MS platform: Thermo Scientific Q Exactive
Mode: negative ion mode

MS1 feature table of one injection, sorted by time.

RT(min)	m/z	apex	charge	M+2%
14.36	292.827	5.5e4	-	-
14.36	117.955	5.3e4	-	-
14.36	239.059	5.0e4	-	-
14.36	158.126	4.4e4	-	-
14.38	241.012	2.2e5	-	-
14.38	120.012	8.9e4	-	-
14.38	131.044	4.1e4	-	-
14.41	136.891	3.8e5	-	-
14.41	156.929	3.5e5	-	-
14.41	132.900	7.0e4	-	-
14.41	114.897	4.5e4	-	-
14.41	130.060	4.2e4	-	-
14.41	116.888	4.0e4	-	-
14.43	96.969	1.4e5	-	-
14.43	135.894	1.4e5	-	-
14.43	93.046	9.7e4	-	-
14.43	137.892	4.4e4	-	-
14.45	96.977	8.8e4	-	-
14.45	148.906	6.9e4	-	-
14.45	110.072	4.6e4	-	-
14.45	255.013	4.5e4	-	-
14.45	94.951	4.0e4	-	-
14.48	162.939	1.8e5	-	-
14.48	240.020	1.3e5	-	-
14.48	78.959	4.3e4	-	-
14.48	318.864	4.2e4	-	-
14.48	138.970	4.1e4	-	-
14.50	270.003	1.0e5	-	-
14.50	278.929	9.7e4	-	-
14.50	220.887	8.9e4	-	-
14.50	236.918	7.3e4	-	-
14.53	195.905	2.6e5	1	-
14.53	189.012	1.9e5	-	-
14.53	158.995	1.5e5	-	-
14.53	272.883	1.1e5	-	-
14.53	203.028	9.4e4	-	-
14.53	188.905	6.9e4	-	-
14.53	239.039	6.0e4	-	-
14.53	121.014	4.5e4	-	-
14.55	220.944	1.4e5	-	-
14.55	286.916	7.5e4	-	-
14.55	365.051	6.2e4	-	-
14.55	271.998	5.0e4	-	-
14.55	144.027	3.9e4	-	-
14.57	196.983	1.6e5	-	-
14.57	95.980	1.5e5	-	-
14.57	100.985	1.3e5	-	-
14.57	302.947	1.1e5	-	-
14.57	144.975	9.9e4	-	-
14.57	134.973	4.8e4	-	-
14.57	368.919	4.7e4	-	-
14.57	254.961	4.5e4	-	-
14.57	132.867	4.3e4	-	-
14.60	96.976	4.2e5	-	-
14.60	262.955	3.6e5	-	-
14.60	101.981	2.1e5	-	-
14.60	270.942	1.7e5	-	-
14.60	118.927	1.3e5	-	-
14.60	159.939	1.3e5	-	-
14.60	256.995	1.2e5	-	-
14.60	384.950	7.2e4	-	-
14.60	188.939	6.1e4	-	-
14.60	157.005	5.8e4	-	-
14.60	314.930	4.3e4	-	-
14.62	278.986	3.8e5	-	-
14.62	232.978	3.3e5	-	-
14.62	344.958	2.8e5	-	-
14.62	156.001	2.2e5	-	-
14.62	258.986	1.7e5	-	-
14.62	197.993	1.5e5	-	-
14.62	98.975	1.1e5	-	-
14.62	77.015	9.7e4	-	-
14.62	466.953	8.3e4	-	-
14.62	257.015	7.1e4	-	-
14.62	392.938	6.9e4	-	-
14.62	178.972	5.7e4	-	-
14.64	442.992	3.1e5	-	-
14.64	352.945	2.2e5	-	-
14.64	434.948	2.2e5	-	-
14.64	235.181	1.1e5	-	-
14.64	156.998	9.9e4	-	-
14.64	82.003	9.8e4	-	-
14.64	338.998	9.7e4	-	-
14.64	168.066	6.5e4	-	-
14.64	786.920	5.7e4	-	-
14.67	197.048	3.6e5	-	-
14.67	236.065	3.5e5	-	-
14.67	343.001	3.3e5	-	-
14.67	516.950	2.5e5	-	-
14.67	352.212	2.4e5	-	-
14.67	508.963	2.4e5	-	-
14.67	283.028	2.2e5	-	-
14.67	426.960	2.1e5	-	-
14.67	224.999	2.0e5	-	-
14.67	265.074	2.0e5	-	-
14.67	181.087	1.6e5	-	-
14.67	227.004	1.5e5	-	-
14.67	117.001	1.2e5	-	-
14.67	99.037	1.2e5	-	-
14.67	507.006	1.0e5	-	-
14.67	447.034	8.7e4	-	-
14.67	340.049	7.8e4	-	-
14.67	258.047	7.2e4	-	-
14.69	598.954	3.5e5	-	-
14.69	201.020	3.4e5	-	-
14.69	463.012	2.1e5	-	-
14.69	672.969	2.1e5	-	-
14.69	754.973	1.8e5	-	-
14.69	198.975	1.5e5	-	-
14.69	425.004	1.5e5	-	-
14.69	282.057	1.4e5	-	-
14.69	137.027	1.3e5	-	-
14.69	101.006	1.3e5	-	-
14.69	720.949	1.3e5	-	-
14.69	215.015	1.2e5	-	-
14.69	267.090	1.2e5	-	-
14.69	457.182	1.2e5	-	-
14.69	589.010	1.2e5	-	-
14.69	638.946	1.1e5	-	-
14.69	151.040	1.0e5	-	-
14.69	140.943	5.2e4	-	-
14.71	731.011	2.8e5	-	-
14.71	280.978	2.3e5	-	-
14.71	590.966	2.2e5	-	-
14.71	375.178	1.7e5	-	-
14.71	524.966	1.6e5	-	-
14.71	292.010	1.4e5	-	-
14.71	524.994	1.4e5	-	-
14.71	183.013	1.4e5	-	-
14.71	350.044	1.2e5	-	-
14.71	318.067	1.2e5	-	-
14.71	456.016	1.2e5	-	-
14.71	156.005	1.1e5	-	-
14.71	118.975	8.6e4	-	-
14.74	128.004	2.9e5	-	-
14.74	587.474	1.9e5	2	-
14.74	565.968	1.9e5	-	-
14.74	576.972	1.8e5	-	-
14.74	345.219	1.8e5	-	-
14.74	313.171	1.7e5	-	-
14.74	836.975	1.6e5	-	-
14.74	136.991	1.5e5	-	-
14.74	813.014	1.5e5	-	-
14.74	307.997	1.4e5	-	-
14.74	364.060	1.2e5	-	-
14.74	198.074	1.1e5	-	-
14.74	505.472	4.8e4	-	-
14.76	649.008	4.1e5	-	-
14.76	904.983	3.0e5	-	-
14.76	504.970	3.0e5	-	-
14.76	647.971	2.5e5	-	-
14.76	606.969	1.8e5	-	-
14.76	763.460	1.5e5	2	-
14.76	662.998	1.5e5	-	-
14.76	209.999	1.4e5	-	-
14.76	143.075	1.2e5	-	-
14.76	513.487	8.1e4	-	-
14.76	413.003	6.0e4	-	-
14.78	141.040	4.0e5	-	-
14.78	140.993	3.0e5	-	-
14.78	803.960	2.6e5	-	-
14.78	729.975	2.4e5	-	-
14.78	265.016	2.4e5	-	-
14.78	802.952	2.0e5	-	-
14.78	688.973	2.0e5	-	-
14.78	203.032	1.6e5	-	-
14.78	534.993	8.2e4	-	-
14.81	594.989	4.2e5	-	-
14.81	512.985	4.0e5	-	-
14.81	822.981	3.5e5	-	-
14.81	551.446	3.1e5	-	-
14.81	82.003	1.9e5	-	-
14.81	494.968	1.7e5	-	-
14.81	956.486	1.6e5	-	-
14.81	884.955	1.6e5	-	-
14.81	140.980	1.5e5	-	-
14.81	545.014	1.5e5	-	-
14.81	141.059	1.4e5	-	-
14.81	746.986	7.9e4	-	-
14.83	659.000	4.0e5	-	-
14.83	635.990	3.7e5	-	-
14.83	833.484	2.7e5	-	-
14.83	381.009	2.6e5	-	-
14.83	471.008	2.5e5	-	-
14.83	305.856	1.8e5	-	-
14.83	305.083	1.7e5	-	-
14.83	344.813	1.4e5	-	-
14.85	860.993	4.4e5	-	-
14.85	576.997	3.1e5	-	-
14.85	628.476	2.9e5	-	-
14.85	885.963	2.3e5	-	-
14.85	728.522	1.8e5	-	-
14.85	344.810	1.7e5	-	-
14.85	268.041	1.0e5	-	-
14.85	426.736	6.8e4	-	-
14.85	125.993	6.8e4	-	-
14.87	429.022	2.7e5	-	-
14.87	113.993	7.0e4	-	-
14.87	427.300	6.7e4	-	-
14.90	955.985	3.6e5	-	-
